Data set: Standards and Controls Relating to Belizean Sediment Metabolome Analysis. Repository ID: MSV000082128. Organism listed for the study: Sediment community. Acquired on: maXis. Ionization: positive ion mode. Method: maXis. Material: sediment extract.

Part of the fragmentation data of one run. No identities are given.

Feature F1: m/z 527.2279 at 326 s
101.0832  7; 102.0890  43; 133.0854  5; 134.0826  4; 142.0840  6; 144.0999  54; 145.1033  10; 161.1216  6; 183.1005  4; 188.0043  4; 228.1021  5; 261.1090  13; 271.0204  4; 272.1596  4; 281.0925  7; 291.1612  7; 295.0812  6; 309.1038  5; 310.0877  7; 345.1411  5; 356.2072  6; 363.1160  5; 384.1410  6; 391.1007  7; 392.1260  5; 396.1423  5; 404.1453  5; 408.1299  5; 422.1386  10; 424.1509  5; 440.1541  12; 474.6788  6; 485.0765  5; 489.1866  5; 522.2908  5; 527.2252  100

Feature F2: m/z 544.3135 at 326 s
88.0720  6; 102.1004  9; 121.1022  6; 137.0932  6; 151.0689  8; 151.1085  12; 154.0883  7; 179.1089  12; 190.0716  8; 193.0828  8; 197.1143  15; 198.1023  9; 209.1200  6; 225.1380  9; 234.0733  8; 261.1096  27; 261.1458  7; 281.0227  6; 283.1862  6; 305.1257  17; 307.1902  8; 310.0993  7; 337.1097  6; 358.0975  6; 381.2203  17; 382.2330  16; 391.1425  6; 396.0941  7; 440.1566  8; 446.7137  6; 472.0792  6; 519.9449  6; 541.2729  9; 541.3660  9; 542.2592  7; 544.3181  100

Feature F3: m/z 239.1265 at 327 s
101.0824  2; 102.0922  4; 104.8947  3; 105.0308  20; 106.0366  3; 107.0845  3; 117.0878  13; 119.0852  3; 144.1005  6; 159.1156  2; 161.1228  3; 163.0732  100; 164.0754  7; 177.1638  2; 179.1491  3; 181.1127  3; 183.0815  3; 185.0357  2; 192.1333  2; 194.1084  3; 197.0863  3; 198.1822  2; 200.1995  3; 205.1228  2; 207.1264  2; 209.1096  3; 212.1969  2; 217.1671  2; 218.0526  2; 226.1079  4; 239.1253  4

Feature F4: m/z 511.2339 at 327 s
88.0731  10; 102.0894  20; 130.0846  35; 144.0991  36; 261.1071  5; 269.1034  5; 270.1146  4; 283.1089  5; 309.0861  5; 310.0953  11; 311.1051  9; 321.0997  5; 324.1137  8; 326.1130  4; 339.1041  10; 348.1210  4; 349.1306  6; 352.1064  12; 353.1127  6; 354.1251  11; 366.1323  6; 367.1213  5; 367.1490  5; 378.1216  8; 384.1288  24; 392.1341  24; 393.1369  5; 410.1448  12; 410.1689  9; 411.1549  5; 420.1327  24; 421.1346  5; 434.1483  8; 452.1580  22; 473.1738  4; 511.2331  100

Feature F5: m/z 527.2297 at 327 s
100.0820  6; 101.0813  13; 102.0890  20; 103.0953  5; 144.0988  73; 145.1084  9; 146.1060  8; 160.9906  5; 163.0755  7; 187.0057  5; 214.1978  6; 242.2084  5; 261.1075  25; 287.0714  6; 294.1015  5; 309.0868  10; 310.0995  6; 338.0909  11; 349.1187  5; 352.1248  7; 379.1507  7; 380.0909  5; 381.1200  6; 382.1274  6; 397.1547  5; 397.6769  5; 417.2804  6; 466.1769  7; 489.2289  5; 495.2006  6; 513.3236  6; 518.2580  6; 519.3134  5; 520.6291  6; 525.2608  8; 527.2263  100

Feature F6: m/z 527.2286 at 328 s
102.0887  22; 124.0806  6; 144.0980  68; 145.0985  8; 177.1050  8; 213.0377  10; 261.1100  33; 262.1285  7; 277.0681  8; 282.1040  8; 284.1084  6; 285.1017  6; 304.1822  6; 309.0829  13; 311.6611  6; 331.0501  6; 333.1096  7; 338.0981  10; 339.0988  8; 347.1117  7; 348.1139  10; 351.1852  8; 353.1263  7; 358.1772  8; 366.1456  9; 380.1342  11; 408.1340  10; 414.1891  6; 422.1404  12; 440.1521  6; 466.1703  15; 524.2948  8; 524.3541  9; 524.7286  7; 524.9044  8; 527.2303  100

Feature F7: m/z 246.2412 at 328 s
97.9923  4; 102.0882  4; 111.0774  2; 151.0609  4; 151.1110  6; 157.1017  3; 162.0558  3; 167.9833  3; 169.1188  5; 170.1512  27; 171.1429  5; 171.1663  5; 173.1240  5; 175.0746  3; 184.0873  4; 186.0931  4; 189.0695  3; 189.1222  4; 191.1340  4; 197.0159  4; 206.9935  3; 207.0333  4; 208.9958  2; 227.1221  4; 228.2269  4; 229.1307  4; 229.2427  5; 242.1020  4; 246.2421  100

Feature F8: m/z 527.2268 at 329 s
81.0338  5; 99.0401  3; 102.0883  19; 144.0997  69; 153.0871  3; 177.1151  4; 179.1403  5; 189.0955  3; 194.0984  4; 200.9517  4; 209.1208  4; 239.1261  5; 243.1523  5; 249.1009  3; 259.0877  4; 261.1064  28; 285.1022  3; 286.1393  4; 308.0769  3; 309.0861  4; 315.0891  4; 325.8245  3; 351.0494  4; 352.1031  12; 353.1199  3; 381.1301  4; 382.1103  4; 419.1119  4; 436.6762  4; 440.1434  6; 481.2983  4; 503.6158  4; 514.4041  4; 521.9401  5; 524.7562  3; 527.2277  100

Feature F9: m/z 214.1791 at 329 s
81.0716  14; 95.0817  22; 96.0872  7; 113.0915  7; 115.0711  8; 119.0525  14; 121.0941  12; 127.1079  7; 137.0975  13; 143.9948  7; 149.1350  8; 151.1445  11; 153.0664  6; 161.1303  35; 162.1214  5; 167.1407  14; 169.0992  10; 171.1227  14; 173.0845  17; 179.1341  15; 183.1335  11; 191.0549  7; 192.0746  21; 195.1343  27; 196.1332  14; 197.1539  55; 198.0489  20; 198.1655  9; 214.1763  100

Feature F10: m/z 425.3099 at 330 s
89.0518  7; 99.0756  6; 101.0942  8; 117.0897  100; 118.0898  5; 133.0969  6; 141.1267  4; 160.1143  6; 165.0872  4; 167.0929  5; 175.0658  5; 175.1332  45; 176.1383  15; 181.0844  7; 187.0797  4; 207.1171  4; 216.9981  4; 221.0794  4; 233.1736  22; 239.1180  5; 253.1274  6; 269.1078  6; 279.2022  5; 282.1017  4; 287.0240  5; 291.2164  6; 309.1102  4; 353.1814  4; 354.1782  5; 362.1605  5; 367.2653  5; 378.7821  4; 423.2308  7; 423.2711  5; 423.3248  4; 425.3110  60

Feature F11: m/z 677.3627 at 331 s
114.1235  2; 147.0906  9; 148.0956  2; 167.1048  2; 187.1210  6; 192.1083  2; 241.1600  2; 261.1103  4; 276.0659  2; 287.1792  3; 299.2090  3; 300.2234  3; 327.1705  2; 339.1320  2; 343.2004  2; 344.1932  2; 361.2097  12; 362.2141  2; 364.2217  2; 383.2337  2; 395.9741  2; 421.1907  2; 434.0534  2; 474.0186  2; 515.6824  2; 527.3096  4; 528.3116  3; 545.3214  79; 546.3236  29; 547.3253  5; 615.3220  2; 623.0331  2; 656.3214  2; 674.5746  2; 675.3096  2; 677.3633  100

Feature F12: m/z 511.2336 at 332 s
88.0743  4; 102.0903  19; 130.0840  6; 144.1006  89; 145.1017  4; 175.1043  4; 253.1048  5; 269.1198  6; 283.1096  5; 297.0974  5; 309.0825  5; 310.0923  6; 310.1566  4; 349.1313  6; 353.1100  8; 354.1218  8; 354.1527  4; 357.2070  4; 358.0980  4; 359.9992  6; 360.1142  10; 361.1150  4; 365.1300  8; 384.1435  5; 392.1364  19; 398.2729  4; 400.1544  6; 421.1167  5; 424.1627  12; 425.1626  6; 434.1485  6; 461.2059  4; 476.2679  4; 497.2097  4; 509.3202  4; 511.2337  100

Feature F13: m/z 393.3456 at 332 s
100.0734  7; 101.0604  8; 121.0901  7; 126.1190  6; 137.1325  9; 144.9435  5; 145.1034  5; 159.1148  5; 163.1284  5; 177.0880  6; 193.1003  6; 198.1318  6; 205.1125  5; 222.1691  8; 259.0440  6; 261.1118  5; 268.2386  5; 291.9536  6; 292.1440  6; 294.2784  100; 295.2806  18; 324.2793  5; 332.2695  7; 332.2963  19; 334.3079  63; 335.3118  11; 359.1578  6; 370.0216  6; 373.3216  24; 374.3220  8; 375.2695  7; 375.3290  10; 379.2723  5; 391.2749  7; 391.3315  75; 393.3476  63

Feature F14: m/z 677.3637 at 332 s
122.0899  2; 130.0863  2; 147.0903  18; 148.0933  4; 158.1130  3; 174.9495  3; 179.1269  2; 187.1254  2; 205.1390  2; 221.1384  2; 287.1744  4; 311.1746  2; 342.0533  2; 343.2039  4; 346.7689  2; 347.2008  2; 355.0887  2; 361.2112  8; 362.2136  5; 417.1087  2; 429.1898  2; 440.1675  2; 465.5371  2; 487.0435  2; 501.9862  2; 502.3255  3; 527.3118  3; 545.3233  92; 546.3234  37; 547.3352  5; 581.7969  3; 602.2002  2; 609.2440  3; 675.2588  3; 675.3011  2; 677.3649  100

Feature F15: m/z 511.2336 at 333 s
102.0884  15; 113.0592  2; 130.0840  5; 144.1006  38; 145.1059  4; 149.0711  2; 241.1402  2; 269.1166  2; 282.0943  3; 283.1847  2; 285.8461  2; 298.1132  2; 309.0878  3; 310.0919  2; 334.0968  2; 348.1069  2; 352.1724  2; 354.1228  2; 360.1109  2; 361.1156  3; 365.1256  2; 377.1172  2; 379.1390  2; 385.1357  2; 392.1352  7; 393.1493  5; 394.1362  2; 411.1555  2; 424.1663  6; 434.1506  6; 435.1565  2; 453.2858  2; 481.7759  2; 495.3506  2; 508.2934  2; 511.2334  100

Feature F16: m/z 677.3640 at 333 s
147.0909  13; 187.1209  8; 287.1754  10; 288.1802  3; 294.1373  2; 299.2131  4; 343.2032  2; 361.2162  16; 362.2084  3; 378.7109  2; 481.0908  2; 493.5714  2; 527.3182  4; 545.1992  3; 545.3217  100; 546.3260  37; 547.3278  3; 677.3647  89

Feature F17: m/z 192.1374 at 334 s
101.0586  5; 117.0893  6; 119.0473  36; 123.1213  4; 126.0384  4; 146.1042  7; 155.0014  6; 167.9632  5; 192.1387  100

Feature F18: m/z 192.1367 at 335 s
95.0836  4; 97.0626  4; 100.0725  8; 111.1111  4; 119.0464  14; 120.0571  17; 131.0817  6; 139.0356  9; 149.9654  5; 154.0359  5; 159.0803  4; 192.1363  100

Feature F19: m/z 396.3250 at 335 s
83.0829  2; 96.0544  3; 123.0283  3; 134.1000  3; 137.0736  2; 141.1398  3; 150.1276  2; 151.0772  3; 169.1619  2; 177.0937  2; 181.7895  3; 188.0624  3; 197.1408  3; 200.1383  2; 212.1079  3; 214.1284  2; 216.1763  3; 226.1747  2; 226.2308  3; 230.1180  4; 252.0434  2; 261.1160  3; 276.1827  3; 295.1216  2; 296.2872  2; 317.2101  2; 337.2392  3; 363.0547  3; 363.2206  3; 364.3036  2; 368.2188  3; 377.2390  2; 379.3075  2; 394.3126  29; 394.7330  2; 396.3249  100

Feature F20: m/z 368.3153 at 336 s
81.0680  26; 95.0843  21; 101.0549  34; 138.1339  28; 163.1483  21; 165.0935  29; 171.0180  24; 174.1399  23; 177.1692  21; 179.1548  35; 189.1081  24; 195.1433  22; 203.1396  20; 210.1280  24; 225.1010  35; 247.2343  28; 262.1273  21; 274.9244  23; 280.1881  21; 290.2540  37; 291.2760  27; 306.6697  23; 309.1990  23; 310.2516  31; 318.1624  41; 331.1949  38; 333.2749  100; 334.2794  56; 340.1404  24; 344.1696  27; 345.0500  23; 351.2113  35; 366.1260  27; 366.1990  26; 366.2460  27; 366.2970  52

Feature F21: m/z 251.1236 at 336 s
80.9480  7; 89.0576  9; 97.0643  6; 100.1121  7; 105.0327  12; 109.0878  9; 112.0732  11; 119.0848  13; 128.1445  6; 135.1169  12; 143.0642  11; 143.0876  11; 145.0655  8; 145.1067  7; 149.1329  8; 154.0804  8; 170.1403  6; 177.1319  10; 180.0808  7; 205.0667  6; 207.1277  13; 217.1107  9; 224.0307  8; 232.1481  5; 235.1293  8; 235.1497  7; 241.1237  16; 251.1237  100

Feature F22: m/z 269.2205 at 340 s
87.0410  3; 95.0861  6; 105.0302  3; 108.0343  3; 109.1102  3; 113.0527  3; 123.1144  3; 141.0879  3; 141.1030  4; 153.0838  3; 161.1330  3; 163.1555  3; 193.1610  3; 201.1645  3; 210.1829  100; 211.0992  4; 211.1845  8; 213.2000  4; 215.1407  4; 217.0597  6; 218.1148  3; 222.1534  3; 224.9673  3; 225.0450  4; 225.1452  3; 227.2091  36; 228.2110  5; 233.1302  4; 233.1540  3; 235.1196  4; 251.1361  3; 251.1773  4; 252.1616  3; 252.1947  58; 253.1978  14; 269.2210  82

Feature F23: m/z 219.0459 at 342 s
95.0469  1; 96.9997  1; 105.0433  1; 119.0793  1; 121.1035  1; 125.0012  1; 133.0623  1; 134.0940  1; 139.0682  1; 140.9987  27; 141.9972  1; 142.0812  1; 142.9937  1; 147.1098  1; 148.0728  1; 161.1417  1; 173.1209  1; 177.0902  1; 179.0630  1; 199.1127  1; 201.1433  1; 203.1077  1; 206.0889  1; 219.0457  100

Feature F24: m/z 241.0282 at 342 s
95.0837  13; 99.0802  9; 105.0314  8; 111.0765  7; 113.0539  14; 130.0688  6; 131.0467  8; 135.1157  8; 137.1237  12; 139.0713  10; 163.1149  8; 164.0603  8; 173.1367  13; 181.1550  9; 183.1389  11; 190.0919  17; 192.0782  10; 195.1539  17; 197.0580  9; 201.0781  18; 208.0459  10; 213.9675  14; 218.9739  8; 224.0878  6; 226.1792  10; 227.1006  10; 241.0280  100

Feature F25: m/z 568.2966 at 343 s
99.0422  89; 135.0868  5; 143.0687  5; 147.0767  5; 158.1183  5; 163.0676  10; 180.1144  5; 217.1030  5; 223.1015  6; 271.2100  5; 275.1139  5; 285.1145  6; 287.0789  5; 297.1176  6; 299.0889  5; 311.0958  5; 337.0501  5; 343.1304  5; 347.1754  6; 353.2231  9; 354.2583  5; 355.1732  6; 370.2125  8; 401.1494  5; 422.1600  5; 483.2691  5; 497.9194  7; 501.2334  9; 508.3266  6; 535.2819  5; 541.4076  5; 551.2693  8; 562.3906  5; 565.1888  6; 565.3089  5; 568.2920  100

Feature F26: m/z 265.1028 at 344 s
79.0132  12; 85.0651  10; 105.0304  10; 118.0582  10; 123.1148  11; 132.0856  7; 134.0998  7; 143.0899  17; 147.0400  9; 155.9452  11; 161.0938  10; 163.0340  9; 165.1239  9; 171.0899  14; 174.1466  9; 188.1388  7; 190.0466  7; 193.1151  16; 203.0701  8; 204.8876  7; 207.1522  7; 208.1230  10; 208.9569  15; 209.0450  12; 218.1712  13; 219.0370  12; 219.1436  13; 221.1631  5; 235.1176  12; 246.0922  9; 247.1678  7; 249.1377  9; 249.1826  6; 261.1020  7; 263.1531  10; 265.1051  100

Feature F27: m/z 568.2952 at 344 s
76.0472  10; 86.0928  8; 99.0422  77; 123.1169  10; 125.9688  8; 158.1157  21; 179.1179  8; 183.1433  9; 201.1286  8; 213.1104  8; 219.0439  7; 222.1080  7; 222.2231  8; 259.1625  7; 265.1017  17; 277.0874  7; 299.1694  11; 312.9923  8; 347.0907  8; 347.1757  25; 348.1679  10; 353.2300  17; 354.0796  7; 364.1115  7; 370.0815  10; 402.2156  9; 409.1478  9; 434.2452  8; 451.2840  7; 472.3195  9; 512.2197  8; 538.1698  8; 551.2744  19; 559.3093  7; 566.3713  11; 568.2952  100

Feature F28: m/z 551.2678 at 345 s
87.0302  4; 87.0409  5; 88.0730  5; 98.0952  5; 99.0425  57; 113.0556  7; 115.9582  4; 116.0690  10; 116.1041  6; 144.0307  4; 150.1363  4; 158.1161  100; 159.1206  11; 208.0810  5; 227.1344  6; 241.1071  4; 245.2004  4; 262.0353  4; 292.1618  4; 293.1100  4; 331.1505  4; 347.1664  7; 357.1489  4; 359.2141  5; 369.1986  6; 373.0552  4; 403.1288  4; 414.3497  4; 423.7057  4; 432.2816  4; 466.0762  4; 497.2812  5; 504.7398  6; 513.3738  4; 549.0520  5; 549.3043  5

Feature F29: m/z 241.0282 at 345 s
113.0505  9; 121.1105  5; 136.9906  7; 138.0890  8; 159.1014  10; 161.1333  10; 163.1438  19; 168.0713  16; 180.1703  7; 186.1449  10; 194.0930  8; 194.1523  22; 197.1076  6; 200.1302  6; 201.1847  9; 207.1439  13; 207.1696  7; 209.9533  9; 211.0515  13; 212.1494  6; 218.9934  10; 223.0397  12; 223.0780  13; 224.1299  9; 225.0405  10; 225.1800  7; 226.1806  9; 241.0288  100

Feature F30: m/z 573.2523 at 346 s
111.0831  3; 127.0994  3; 139.0720  4; 141.1227  5; 147.1200  4; 150.1262  3; 165.0680  4; 191.1283  4; 199.1625  3; 239.1287  5; 244.0495  4; 272.1259  4; 273.2147  5; 279.1613  4; 281.7625  4; 302.0851  5; 309.1548  3; 330.9839  4; 343.1443  4; 347.1831  5; 350.1387  4; 350.3024  5; 353.2321  5; 355.1670  6; 358.2359  5; 375.1844  3; 375.2533  3; 380.1045  4; 399.2620  4; 405.1554  3; 570.2346  3; 570.2858  6; 570.3627  3; 570.8641  4; 571.2009  4; 573.2520  100

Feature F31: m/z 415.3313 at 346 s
88.0725  5; 100.0802  9; 119.0869  5; 133.0986  5; 135.1123  5; 137.0981  4; 145.0984  4; 173.1307  5; 175.1492  4; 182.0998  5; 187.0430  7; 188.1447  5; 189.1630  5; 195.1081  5; 251.0778  5; 251.1852  6; 271.1613  4; 275.1774  5; 313.2491  5; 336.7386  6; 337.2626  5; 356.2951  8; 359.2352  6; 366.1255  5; 371.2384  11; 377.1503  5; 383.1032  5; 396.2997  6; 397.3209  9; 404.7670  6; 410.2129  5; 413.1552  6; 413.2574  10; 413.3056  6; 413.3465  5; 415.3287  100

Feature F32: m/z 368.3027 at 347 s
83.0835  19; 89.0576  16; 97.0621  5; 97.1019  6; 107.0757  10; 112.0735  5; 113.0638  5; 116.0543  5; 121.0977  8; 133.0818  8; 147.0730  6; 165.0643  6; 165.0890  6; 173.1202  6; 177.1128  5; 184.1612  7; 195.0603  20; 195.1183  24; 198.1451  20; 201.0842  6; 222.1838  12; 223.1684  5; 245.2150  8; 281.1105  8; 295.0079  5; 308.2852  7; 309.3082  6; 333.1048  6; 333.2588  7; 333.2745  8; 334.2770  7; 337.1202  5; 351.0728  6; 351.2731  100; 352.2758  22; 366.2984  19

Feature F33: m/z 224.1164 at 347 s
105.0304  7; 105.0660  5; 119.0933  4; 123.1149  5; 129.0661  5; 148.0340  13; 149.0331  7; 150.0380  5; 151.0461  10; 151.0566  11; 156.0923  4; 157.0983  15; 161.0408  7; 162.0448  29; 163.0558  60; 164.0599  10; 166.0468  4; 167.0737  5; 171.1190  9; 172.1231  52; 173.1247  11; 175.0553  19; 176.0639  29; 177.0447  6; 177.0701  100; 178.0741  19; 179.0680  6; 190.0805  7; 202.1035  5; 205.0448  4; 205.1030  32; 206.1088  8; 207.0372  9; 207.0621  4; 207.1403  8; 224.1186  34

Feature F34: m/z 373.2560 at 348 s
111.0780  1; 126.1287  1; 137.0369  1; 146.0571  1; 157.0868  1; 161.0869  1; 190.0776  1; 203.0686  1; 217.1152  1; 221.1620  1; 237.0374  1; 237.1132  1; 245.1507  1; 270.1482  1; 272.1133  1; 288.8671  1; 289.6850  1; 291.1158  1; 291.2328  1; 304.7033  1; 304.9224  1; 314.2796  3; 315.2823  2; 324.1414  1; 329.2186  1; 337.1917  1; 339.2327  1; 341.1784  1; 342.1795  1; 344.7683  1; 350.1339  1; 355.0808  2; 357.1307  1; 371.2041  2; 371.2426  10; 373.2555  100

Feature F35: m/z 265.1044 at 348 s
105.0329  4; 110.9731  6; 129.0665  4; 131.0469  4; 131.0855  5; 136.0831  8; 143.0081  3; 146.0663  3; 152.0672  3; 155.0560  6; 183.1090  3; 187.1114  12; 205.0955  3; 207.1399  4; 219.0492  18; 221.0584  6; 221.1463  5; 225.0434  4; 227.0615  6; 227.1425  9; 235.0704  3; 249.0773  2; 265.1013  100

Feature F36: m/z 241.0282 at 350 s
85.0634  6; 91.0511  4; 105.0328  17; 105.0626  6; 106.0385  4; 113.0563  5; 125.0993  7; 151.0600  3; 154.1237  8; 163.0755  3; 164.0719  4; 164.1154  4; 166.1190  5; 169.1211  4; 178.0557  5; 181.1046  12; 181.1550  3; 191.0037  4; 194.1325  5; 197.0676  7; 205.1555  4; 207.1606  8; 219.0333  5; 221.1476  5; 223.0718  10; 223.1087  17; 223.1713  4; 224.1160  6; 230.0521  4; 231.0397  4; 238.0683  4; 239.1059  3; 241.0305  100

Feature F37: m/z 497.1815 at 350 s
88.0735  25; 102.0896  15; 130.0848  100; 139.1112  8; 144.0986  29; 149.0713  6; 163.0764  6; 231.1714  10; 242.0501  5; 277.1234  6; 277.1777  29; 278.1785  13; 278.2384  5; 279.1190  6; 279.1511  10; 292.2109  5; 299.0533  6; 324.0646  5; 325.1366  5; 333.0988  15; 335.1172  8; 335.1659  6; 348.7599  5; 365.1278  17; 377.1120  8; 387.0844  6; 388.2511  5; 423.7475  6; 443.0907  7; 446.2259  7; 478.3460  8; 483.2390  5; 488.8487  5; 495.2025  40; 495.2807  12; 497.1796  38

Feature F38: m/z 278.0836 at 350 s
97.0619  12; 121.0982  35; 123.0764  19; 124.0456  7; 128.0623  12; 132.0624  10; 139.1167  11; 142.9932  7; 149.0968  13; 155.0345  20; 155.1510  11; 158.9870  8; 167.1111  9; 174.0938  9; 180.9610  7; 185.1730  11; 189.1274  10; 198.9739  13; 213.1652  14; 215.0954  7; 216.9803  18; 219.0447  73; 220.0537  7; 221.1456  11; 227.1581  8; 231.1716  36; 232.1734  12; 238.0160  19; 247.0285  38; 256.0324  100; 256.2981  9; 257.0305  20; 259.0959  8; 261.1279  7; 265.0367  53; 270.1037  7

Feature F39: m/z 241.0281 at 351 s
91.0505  10; 95.0849  3; 101.0578  3; 105.0336  30; 106.0314  3; 121.0658  6; 121.0982  7; 131.0587  5; 135.0419  6; 143.1575  4; 167.0826  7; 167.1040  3; 171.0169  5; 178.0797  2; 185.0860  5; 187.0589  4; 187.1437  3; 199.0764  3; 202.1228  4; 205.1988  5; 210.0240  3; 217.1078  3; 222.0803  4; 223.0773  14; 223.1078  15; 223.1351  3; 223.1996  2; 224.1130  4; 225.0415  5; 226.0403  4; 227.0201  3; 241.0286  100

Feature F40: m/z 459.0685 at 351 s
89.0585  6; 97.1004  3; 142.1617  4; 151.0687  3; 171.0926  5; 201.0968  4; 203.0058  3; 218.1322  3; 223.1096  3; 228.0819  4; 239.1270  11; 239.1602  21; 241.0283  100; 242.0309  25; 243.0254  8; 243.0594  4; 243.9994  4; 259.0370  12; 284.6846  3; 285.1563  4; 347.0606  3; 348.1320  7; 351.3073  3; 359.1530  3; 384.1646  3; 397.3036  3; 403.1918  5; 409.3260  3; 421.3187  7; 422.0173  4; 428.6992  4; 439.1853  5; 440.3475  7; 456.3687  3; 457.1302  3; 457.2129  5
